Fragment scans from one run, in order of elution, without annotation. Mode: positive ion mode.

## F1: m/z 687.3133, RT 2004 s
260.0309 | 100
301.2667 | 58
327.1009 | 43
349.6804 | 73
387.6944 | 24
390.6985 | 26
404.7956 | 13
439.7938 | 33
467.2916 | 31
481.1072 | 30
500.0239 | 16
612.9925 | 31
613.8352 | 49
626.3643 | 39
630.3945 | 26
647.1779 | 80
657.1358 | 20
661.6951 | 65
669.2754 | 49

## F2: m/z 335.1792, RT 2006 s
213.2272 | 7
215.1930 | 3
223.0846 | 19
243.2032 | 27
271.1897 | 26
277.1355 | 10
279.1302 | 73
281.1862 | 5
283.2534 | 3
305.1624 | 4
335.1830 | 100

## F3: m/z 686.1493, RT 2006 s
417.1075 | 9
629.1680 | 19
630.1711 | 15
669.1992 | 100
670.2026 | 71

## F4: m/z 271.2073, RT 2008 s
121.1259 | 2
159.1265 | 20
173.2252 | 3
213.1607 | 9
215.1658 | 100

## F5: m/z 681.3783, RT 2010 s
262.1260 | 3
365.1154 | 7
397.2606 | 9
398.3517 | 8
407.2750 | 5
413.1026 | 3
587.2995 | 5
591.6245 | 5
621.3612 | 100
622.3625 | 38
663.7011 | 3
664.4595 | 6

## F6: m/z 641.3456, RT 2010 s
342.9593 | 8
400.3324 | 6
474.4781 | 10
505.6089 | 12
578.0140 | 12
582.2752 | 19
593.4914 | 6
622.2031 | 14
623.4449 | 10
629.9531 | 5
641.3419 | 100

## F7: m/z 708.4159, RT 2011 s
155.0029 | 19
184.1011 | 55
275.2687 | 60
331.1966 | 43
379.4494 | 37
407.2068 | 57
408.2668 | 41
479.5293 | 18
483.1917 | 20
530.3854 | 44
547.9557 | 90
573.6454 | 30
621.3345 | 100
622.5709 | 37
623.2217 | 29
624.2844 | 90
627.6787 | 18
678.4541 | 74
689.8757 | 17
691.6038 | 66
699.0509 | 72

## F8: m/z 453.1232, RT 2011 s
223.0354 | 24
241.0339 | 2
279.1048 | 6
397.0906 | 100

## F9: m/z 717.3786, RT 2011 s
97.0761 | 46
111.0789 | 8
153.1846 | 6
163.1106 | 10
184.0730 | 100
195.8478 | 7
217.1593 | 16
219.1740 | 79
250.9982 | 6
271.2031 | 9
316.8846 | 7
391.2075 | 8
513.0500 | 9
519.1780 | 7

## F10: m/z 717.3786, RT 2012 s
184.0214 | 72
202.2531 | 33
209.1240 | 25
219.2203 | 26
325.3287 | 27
379.4503 | 35
425.3360 | 38
482.4312 | 32
493.1087 | 37
495.1214 | 38
513.0940 | 100
514.1451 | 46
590.2816 | 53
593.5469 | 52
602.3916 | 29
643.2311 | 33
656.9740 | 24
658.3486 | 27
677.2229 | 76
689.8048 | 33
699.1826 | 37
700.3787 | 38

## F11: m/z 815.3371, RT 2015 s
326.3956 | 8
366.1620 | 13
531.3843 | 9
671.5801 | 32
673.3969 | 19
697.5535 | 26
729.3579 | 28
782.9718 | 12
787.4324 | 28
797.6138 | 100
806.5098 | 81

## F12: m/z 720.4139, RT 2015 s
184.0797 | 56
207.1259 | 17
367.0950 | 28
458.2329 | 15
461.2970 | 18
515.0769 | 52
551.2631 | 17
554.1908 | 21
599.4625 | 15
603.2399 | 18
621.4283 | 100
631.5105 | 15
660.2504 | 21
661.2833 | 69
665.3531 | 28
675.4677 | 24
676.9495 | 36
691.2695 | 33
698.9993 | 16
702.2775 | 34
703.5110 | 17
704.4490 | 20

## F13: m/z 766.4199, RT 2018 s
252.0365 | 17
287.9501 | 24
329.9827 | 11
503.0741 | 51
561.0381 | 42
623.5029 | 50
625.6110 | 72
650.5460 | 86
656.4955 | 92
685.4874 | 27
703.0376 | 22
710.2545 | 63
719.9708 | 56
722.0814 | 100
748.2507 | 19

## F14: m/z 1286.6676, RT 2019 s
662.5056 | 52
734.9204 | 54
747.0938 | 31
796.5894 | 34
924.3796 | 89
932.2932 | 42
956.9288 | 31
967.8217 | 27
974.7793 | 82
1012.7555 | 22
1103.8048 | 32
1144.4250 | 85
1223.5996 | 59
1229.3750 | 54
1242.1683 | 24
1256.9990 | 40
1258.3779 | 46
1268.2510 | 100

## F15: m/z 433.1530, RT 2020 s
147.0328 | 4
159.0412 | 5
215.0416 | 10
223.0942 | 6
245.0492 | 9
271.2526 | 3
279.1479 | 24
320.9955 | 26
377.1807 | 100
378.1020 | 2

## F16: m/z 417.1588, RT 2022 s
147.0568 | 2
159.1354 | 2
204.9675 | 2
210.9379 | 3
215.1598 | 18
221.1285 | 2
223.0328 | 15
229.0007 | 10
279.1772 | 40
297.1246 | 2
305.0261 | 27
343.0967 | 2
361.0754 | 71
417.1532 | 100

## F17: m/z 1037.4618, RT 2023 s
355.1434 | 34
429.8000 | 35
465.2048 | 36
530.1370 | 45
667.4440 | 48
674.6097 | 65
698.4604 | 43
715.4012 | 37
731.4523 | 61
771.3699 | 81
799.7269 | 49
809.0535 | 50
832.3005 | 58
876.4321 | 46
890.7767 | 58
957.4927 | 46
1007.7396 | 47
1010.1501 | 75
1013.8888 | 67
1014.9825 | 83
1019.0863 | 84
1020.6532 | 100

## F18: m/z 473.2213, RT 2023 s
117.0100 | 5
147.0204 | 11
147.1166 | 3
165.0309 | 9
210.9909 | 3
229.0022 | 5
305.0332 | 3
305.1297 | 14
361.0944 | 7
361.1924 | 100
417.1584 | 24
417.2547 | 23
473.2207 | 26

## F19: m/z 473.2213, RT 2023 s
163.1596 | 62
361.1207 | 100
387.3753 | 41
416.1747 | 52
417.3507 | 75
425.2161 | 19
454.4830 | 44

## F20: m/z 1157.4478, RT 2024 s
317.0549 | 4
335.0631 | 2
465.0456 | 3
481.0782 | 7
629.1639 | 4
669.1995 | 18
683.2302 | 9
684.2339 | 18
685.2301 | 100

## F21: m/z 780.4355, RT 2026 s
255.0930 | 36
562.1111 | 33
565.1099 | 21
575.2646 | 23
592.5270 | 25
597.5535 | 35
608.3402 | 20
643.4926 | 35
677.2748 | 36
683.4065 | 20
720.4235 | 84
721.4529 | 100
722.2097 | 61
723.0101 | 25
724.1949 | 38
750.2968 | 37
751.4052 | 40
753.2717 | 34
759.1315 | 23
762.0707 | 72
771.8807 | 21
776.1943 | 23

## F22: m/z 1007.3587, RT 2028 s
315.0565 | 5
333.0671 | 3
463.0492 | 8
479.0798 | 98
497.0908 | 11
643.1037 | 4
731.2077 | 4
895.2322 | 100

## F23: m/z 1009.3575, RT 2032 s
896.3667 | 5
897.3054 | 22
951.5773 | 4
952.5400 | 40
953.3232 | 100
954.3544 | 2

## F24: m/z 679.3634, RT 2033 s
306.9512 | 11
315.2484 | 12
321.2248 | 24
342.2026 | 27
359.6940 | 10
478.5298 | 21
496.5623 | 21
514.4567 | 11
539.7858 | 30
545.3295 | 13
581.6744 | 24
589.0356 | 10
592.3654 | 13
606.5306 | 37
617.6310 | 10
619.2709 | 41
635.0200 | 12
644.3948 | 11
652.4249 | 36
660.7529 | 15
661.7622 | 89
662.5807 | 100

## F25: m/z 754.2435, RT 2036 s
184.0602 | 97
184.9863 | 15
417.3801 | 11
428.3316 | 14
441.2465 | 11
468.4851 | 13
510.5304 | 13
563.2563 | 20
634.1506 | 19
655.5822 | 67
656.3785 | 31
669.0066 | 12
693.4352 | 48
694.4836 | 27
695.5189 | 34
697.1506 | 17
698.2852 | 35
709.5323 | 13
712.7208 | 14
735.5773 | 100
736.5016 | 44
745.2666 | 28

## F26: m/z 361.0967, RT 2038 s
131.0060 | 2
147.0085 | 5
164.9446 | 5
186.9260 | 2
215.1540 | 3
223.0516 | 9
239.0127 | 3
279.1924 | 8
281.1277 | 4
290.3270 | 2
301.0646 | 4
305.0341 | 100
305.9540 | 7
317.1209 | 3
331.1221 | 2
333.0035 | 3
342.7277 | 7

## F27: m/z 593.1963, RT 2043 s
138.9926 | 2
285.0056 | 11
373.1100 | 7
479.0794 | 20
497.0912 | 2
537.1326 | 100

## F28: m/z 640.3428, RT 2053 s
132.9231 | 9
224.0490 | 9
392.3637 | 9
442.4312 | 17
452.2558 | 14
470.0342 | 10
538.4470 | 11
545.9486 | 9
548.9702 | 10
554.2742 | 20
555.2181 | 10
565.3373 | 10
580.2728 | 9
582.4239 | 11
584.3541 | 21
593.4241 | 11
595.9924 | 10
597.0875 | 10
598.0356 | 10
608.4257 | 11
622.1604 | 100
622.9250 | 9

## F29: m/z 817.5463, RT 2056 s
163.1116 | 14
179.1877 | 6
184.0728 | 100
185.0774 | 13
219.1737 | 65
223.1862 | 5
359.6959 | 6
361.2738 | 6
457.2300 | 18
479.2220 | 9
481.2294 | 15
533.2601 | 6
623.4953 | 6
740.3373 | 6
776.7902 | 5

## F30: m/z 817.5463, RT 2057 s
184.0060 | 14
219.2029 | 7
431.3537 | 13
457.2792 | 24
459.4105 | 5
479.3523 | 9
481.3738 | 21
506.6951 | 6
507.4495 | 9
576.2776 | 67
609.3455 | 4
632.3845 | 100
677.1925 | 10
688.3254 | 19
696.0941 | 4
718.3877 | 5
719.5996 | 6
729.7592 | 6
757.4537 | 4
758.7198 | 14
793.4491 | 5
799.5500 | 50

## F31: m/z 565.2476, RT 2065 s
271.1321 | 6
279.1470 | 3
335.2158 | 9
423.4538 | 7
424.3456 | 27
425.0286 | 3
453.2053 | 3
504.4440 | 5
505.2693 | 4
509.1536 | 55
546.3848 | 24
547.3892 | 100
548.3453 | 8

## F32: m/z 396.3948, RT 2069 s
205.2049 | 28
211.2663 | 11
222.9679 | 100
228.1043 | 15
229.0941 | 11
236.2567 | 11
275.1556 | 11
280.1394 | 23
284.2798 | 19
293.1832 | 11
301.9452 | 14
307.2339 | 13
311.0431 | 19
333.1214 | 11
336.2157 | 64
336.9344 | 34
340.3424 | 22
351.9681 | 12
352.9726 | 11
354.2060 | 14
378.0686 | 77
379.2269 | 45

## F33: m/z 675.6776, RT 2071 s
237.2516 | 17
357.2082 | 16
369.0365 | 14
399.2737 | 19
403.1758 | 15
458.9402 | 29
483.3741 | 14
491.3553 | 17
501.0023 | 15
537.1844 | 33
547.2788 | 17
554.2843 | 16
590.3569 | 25
601.1323 | 22
615.1364 | 51
616.5250 | 33
618.6198 | 14
619.3722 | 41
622.9111 | 24
631.0164 | 31
657.4124 | 100
658.2128 | 60

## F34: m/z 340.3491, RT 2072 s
185.1422 | 2
199.1496 | 2
228.2560 | 2
241.1657 | 3
242.1597 | 2
255.2481 | 2
256.2616 | 3
270.2367 | 4
284.2819 | 3
303.2649 | 4
304.2563 | 2
305.2564 | 45
322.3085 | 6
323.3049 | 100

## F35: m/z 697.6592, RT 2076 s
211.0412 | 3
464.3728 | 3
496.2491 | 3
520.1526 | 4
547.3445 | 5
551.3525 | 5
577.6598 | 14
599.6163 | 100
610.5022 | 3
625.3862 | 4
636.4380 | 3
637.4256 | 9
638.5867 | 9
639.5416 | 8
641.2891 | 5
642.4592 | 5
652.2431 | 6
653.4111 | 13
671.5219 | 4
674.8278 | 5
679.3194 | 33
680.5583 | 21

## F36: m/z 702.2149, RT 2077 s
184.1033 | 90
305.9158 | 17
382.3740 | 22
400.4900 | 17
446.0541 | 20
467.2654 | 21
484.2205 | 68
524.4409 | 25
529.6900 | 17
562.0919 | 23
582.4855 | 26
599.1883 | 26
603.6208 | 18
613.7675 | 58
617.2441 | 43
643.3221 | 49
656.3790 | 17
672.0070 | 31
680.3467 | 26
683.5991 | 100
684.3992 | 84
685.5387 | 26

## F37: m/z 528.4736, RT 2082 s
212.1764 | 8
309.1889 | 9
351.2651 | 8
368.2398 | 7
383.3756 | 10
440.3797 | 18
443.3188 | 38
444.1914 | 11
454.2622 | 8
466.0277 | 9
468.1879 | 15
469.3538 | 12
470.3437 | 28
471.3172 | 13
483.2785 | 6
484.3035 | 27
485.5094 | 9
487.0533 | 7
493.3887 | 21
510.2372 | 71
511.4695 | 100
520.3180 | 8

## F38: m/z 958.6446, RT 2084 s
504.5703 | 15
626.4657 | 16
705.2566 | 17
716.5831 | 21
782.4308 | 22
796.6013 | 30
821.6066 | 15
838.6265 | 19
871.6489 | 15
873.5874 | 17
882.3643 | 15
888.3992 | 14
893.3915 | 20
896.6421 | 27
897.5558 | 18
898.7841 | 50
922.2657 | 23
924.0662 | 14
930.6688 | 16
940.5934 | 59
941.6770 | 32
958.6582 | 100

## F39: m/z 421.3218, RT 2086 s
239.2211 | 10
262.0559 | 18
263.1981 | 16
276.1758 | 44
277.2078 | 54
289.1563 | 11
290.2203 | 10
291.2317 | 21
295.1841 | 32
309.2401 | 14
320.8425 | 10
323.1990 | 11
345.0155 | 14
361.1730 | 29
362.0805 | 11
363.1597 | 10
365.2610 | 13
377.0872 | 10
385.4028 | 21
389.2717 | 10
403.2399 | 100
404.2809 | 25

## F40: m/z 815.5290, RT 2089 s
184.0727 | 100
185.0763 | 6
195.1501 | 2
309.2653 | 3
313.0807 | 2
324.8294 | 3
444.4075 | 3
459.1833 | 3
461.2030 | 26
601.5497 | 2
625.2820 | 2
653.4465 | 3
707.1562 | 2
736.9779 | 3
745.2969 | 2
780.4659 | 3

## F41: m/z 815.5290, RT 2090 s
184.0369 | 7
207.8844 | 6
459.2010 | 20
461.2292 | 100
503.3773 | 5
561.2593 | 4
596.2850 | 4
607.5979 | 4
624.9167 | 6
630.6949 | 9
686.4644 | 10
701.4417 | 5
717.5112 | 12
728.2673 | 11
756.6550 | 11
772.4320 | 12
783.4728 | 9
788.9159 | 4
792.5902 | 7
797.5552 | 42
798.5127 | 4
806.6896 | 5

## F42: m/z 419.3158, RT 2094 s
71.0957 | 5
85.0971 | 12
127.0694 | 50
141.0659 | 13
149.0565 | 4
261.0849 | 21
275.0723 | 100
279.1857 | 4
289.1186 | 25
293.1467 | 18
307.1235 | 5

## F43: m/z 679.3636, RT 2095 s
184.0376 | 17
491.1742 | 17
494.3786 | 9
529.3561 | 14
573.6597 | 7
591.3002 | 11
593.1391 | 7
594.2714 | 11
607.5603 | 9
616.0538 | 8
617.4023 | 8
618.7168 | 32
619.5124 | 16
621.9090 | 10
623.4592 | 11
635.1138 | 16
643.2385 | 12
660.8831 | 20
661.5705 | 100
662.5577 | 60
670.5392 | 13
673.6790 | 12

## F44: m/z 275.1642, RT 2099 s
147.0542 | 26
162.9657 | 17
177.0572 | 93
179.1578 | 31
203.1390 | 24
212.0720 | 18
219.1762 | 18
229.2048 | 31
231.1761 | 100
233.1585 | 85
239.1215 | 80
243.0468 | 43
257.9873 | 37
273.1258 | 31

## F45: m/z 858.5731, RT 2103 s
184.0887 | 52
436.3318 | 11
478.4391 | 15
492.4351 | 12
522.3550 | 11
594.6173 | 11
626.4633 | 13
651.6366 | 17
673.7067 | 26
700.7264 | 13
718.6848 | 11
771.5427 | 100
772.1597 | 11
773.7130 | 19
797.8512 | 11
798.9144 | 27
799.6798 | 34
812.5499 | 20
815.2001 | 11
822.7725 | 13
840.6278 | 98
841.6306 | 33

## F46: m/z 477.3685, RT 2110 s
265.2719 | 6
266.2437 | 9
279.0231 | 6
307.2237 | 13
310.8628 | 7
374.2287 | 6
385.6639 | 6
390.9182 | 7
391.8975 | 8
400.9808 | 10
403.4281 | 6
417.0717 | 27
418.4685 | 10
419.2060 | 7
421.2174 | 9
431.3311 | 12
433.3794 | 20
434.2679 | 6
441.2222 | 15
459.5127 | 100
460.3976 | 49
469.0291 | 9

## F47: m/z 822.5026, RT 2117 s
370.1834 | 2
386.1571 | 33
604.3680 | 100
605.1455 | 3
724.5227 | 3
763.6035 | 6
766.4265 | 6

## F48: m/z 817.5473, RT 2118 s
184.0463 | 12
439.1621 | 9
457.2200 | 23
459.2425 | 41
462.1757 | 8
463.2167 | 16
479.2998 | 27
481.2347 | 57
489.2584 | 9
505.2775 | 22
509.4259 | 8
632.5566 | 23
688.4187 | 8
715.9343 | 10
730.5155 | 7
733.1158 | 7
757.2533 | 12
758.6138 | 22
759.9753 | 9
781.3435 | 14
799.5293 | 100
800.5696 | 26

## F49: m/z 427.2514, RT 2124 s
111.0628 | 3
128.9912 | 12
178.9302 | 10
247.0025 | 18
261.0135 | 18
269.1284 | 100
287.2010 | 26
329.0681 | 20
367.0613 | 4
409.1729 | 6
410.2676 | 3

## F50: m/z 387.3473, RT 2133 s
138.1825 | 5
156.1891 | 7
179.1830 | 8
183.1277 | 10
217.1891 | 6
225.1481 | 6
227.0918 | 7
247.2132 | 7
255.3201 | 7
295.3430 | 8
313.2670 | 8
327.1289 | 34
329.2248 | 10
330.2806 | 16
331.2031 | 8
341.3456 | 32
343.3933 | 11
351.3068 | 10
355.3402 | 9
367.3123 | 5
369.3796 | 100
370.2491 | 20

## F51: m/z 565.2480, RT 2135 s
171.1908 | 3
271.1725 | 3
335.2793 | 2
363.1526 | 3
371.1558 | 3
424.5012 | 7
453.2174 | 4
504.7684 | 5
509.2152 | 100
523.1010 | 2
535.2769 | 6
546.4174 | 5
547.4377 | 31
548.3973 | 7

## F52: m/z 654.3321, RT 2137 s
336.1624 | 12
351.1348 | 17
447.4178 | 25
448.3139 | 16
466.5224 | 15
494.5861 | 13
536.6756 | 19
549.3603 | 42
552.0279 | 13
567.3971 | 51
569.2986 | 35
594.2110 | 26
595.3375 | 64
596.5470 | 30
598.3803 | 40
604.5033 | 20
610.1235 | 44
613.8541 | 15
618.6411 | 27
622.4424 | 19
636.4616 | 100
637.4498 | 39

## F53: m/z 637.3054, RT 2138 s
525.2932 | 4
552.1183 | 2
581.2261 | 100
581.9946 | 3
592.9528 | 2
619.4722 | 3

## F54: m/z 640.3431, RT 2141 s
263.0161 | 13
283.1950 | 14
284.2607 | 13
312.0328 | 22
380.2683 | 28
461.9099 | 13
474.5489 | 17
514.0898 | 12
537.4924 | 23
545.6901 | 14
555.0344 | 31
567.9268 | 13
580.1967 | 32
581.1548 | 19
582.0980 | 18
582.9405 | 15
584.1507 | 50
596.2222 | 24
597.1175 | 49
602.2645 | 29
610.3619 | 19
622.3671 | 100

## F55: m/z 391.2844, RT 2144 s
113.1491 | 27
148.9866 | 68
167.0723 | 18
251.0190 | 3
261.0633 | 26
277.9593 | 2
279.1226 | 100
327.9405 | 2
331.0193 | 3
347.0901 | 2
373.2998 | 11

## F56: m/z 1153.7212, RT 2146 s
508.2091 | 33
518.2635 | 60
815.6140 | 54
911.4933 | 43
943.5741 | 19
961.7872 | 54
991.0354 | 43
1000.4061 | 100
1021.3748 | 24
1037.6622 | 33
1042.6691 | 23
1068.5868 | 91
1085.4650 | 36
1089.3768 | 45
1095.6642 | 24
1106.1361 | 65
1111.6107 | 30
1119.3866 | 59
1134.3640 | 79
1135.5619 | 92
1136.6433 | 25
1139.4166 | 42

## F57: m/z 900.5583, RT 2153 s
142.0444 | 8
182.9332 | 6
184.0730 | 100
204.2219 | 8
256.1996 | 6
286.9876 | 8
325.9682 | 7
326.9500 | 8
353.2800 | 7
413.6800 | 7
629.0443 | 7
815.4789 | 16

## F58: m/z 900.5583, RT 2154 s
287.0850 | 29
589.4056 | 15
644.2291 | 12
655.8964 | 15
715.8235 | 24
760.4009 | 20
778.3684 | 23
779.7145 | 13
812.7158 | 12
813.7013 | 65
815.5970 | 100
817.0662 | 27
829.5680 | 17
841.2688 | 27
842.0881 | 25
844.3977 | 18
855.3273 | 16
857.2761 | 16
882.5861 | 74
884.8013 | 20
891.4830 | 20
892.2278 | 17

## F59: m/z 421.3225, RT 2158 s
127.0887 | 45
128.0910 | 23
154.9507 | 16
261.1302 | 14
262.1443 | 13
263.0889 | 21
267.3279 | 12
275.1051 | 40
276.1222 | 75
277.1176 | 87
290.3037 | 13
291.1808 | 34
295.1555 | 14
309.1329 | 14
361.1883 | 36
363.1449 | 22
377.2176 | 16
378.0911 | 14
379.1118 | 15
385.1765 | 14
403.2343 | 100
404.4085 | 64

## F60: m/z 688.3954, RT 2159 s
184.0483 | 29
343.2560 | 27
383.4204 | 19
430.2263 | 20
431.1313 | 69
432.0946 | 32
469.0833 | 22
503.3459 | 56
595.2378 | 28
600.5114 | 24
603.0335 | 26
615.6755 | 22
627.9583 | 32
629.0496 | 55
630.1216 | 65
644.1111 | 21
652.2323 | 52
661.1961 | 21
669.8284 | 100
670.6862 | 39
671.6135 | 57
680.1381 | 52

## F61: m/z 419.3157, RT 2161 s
85.0940 | 8
113.0573 | 8
127.0812 | 39
141.0798 | 11
148.9293 | 9
261.0634 | 25
275.0263 | 100
279.1679 | 3
289.0891 | 24
293.1074 | 18
307.1673 | 5

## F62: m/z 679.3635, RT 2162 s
184.1152 | 31
343.2966 | 12
385.3203 | 13
507.5500 | 15
537.1099 | 15
555.4959 | 15
561.3655 | 39
566.9443 | 11
589.4565 | 23
593.4839 | 15
594.5474 | 11
603.0909 | 16
619.1666 | 31
620.2180 | 12
633.4525 | 12
635.1791 | 12
643.4514 | 14
651.6666 | 12
656.0136 | 16
660.8726 | 34
661.6026 | 55
662.4542 | 100

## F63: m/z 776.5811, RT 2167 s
183.9919 | 100
184.9166 | 12
218.0934 | 6
451.7690 | 7
469.5120 | 6
478.3907 | 9
491.3668 | 8
532.2555 | 6
591.6085 | 13
617.8787 | 6
635.5946 | 15
678.6604 | 20
691.1918 | 7
704.2020 | 12
716.4429 | 25
717.4592 | 9
732.3695 | 13
733.0172 | 7
745.2675 | 9
758.6528 | 93
759.4347 | 10
761.1383 | 6

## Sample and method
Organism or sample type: Homo sapiens
Instrument: LTQ Orbitrap Velos
Study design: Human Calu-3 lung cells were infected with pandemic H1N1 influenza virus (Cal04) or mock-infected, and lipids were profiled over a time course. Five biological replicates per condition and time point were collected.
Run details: strain: Calu-3; material: cultured lung cells, lipid extract; treatment: pandemic H1N1 influenza virus (Cal04); extract: MPLEx chloroform/methanol, organic phase (lipids); time: 7 h; method: lipidomics LC-MS/MS, positive mode, C18 column, LTQ Orbitrap Velos
Study: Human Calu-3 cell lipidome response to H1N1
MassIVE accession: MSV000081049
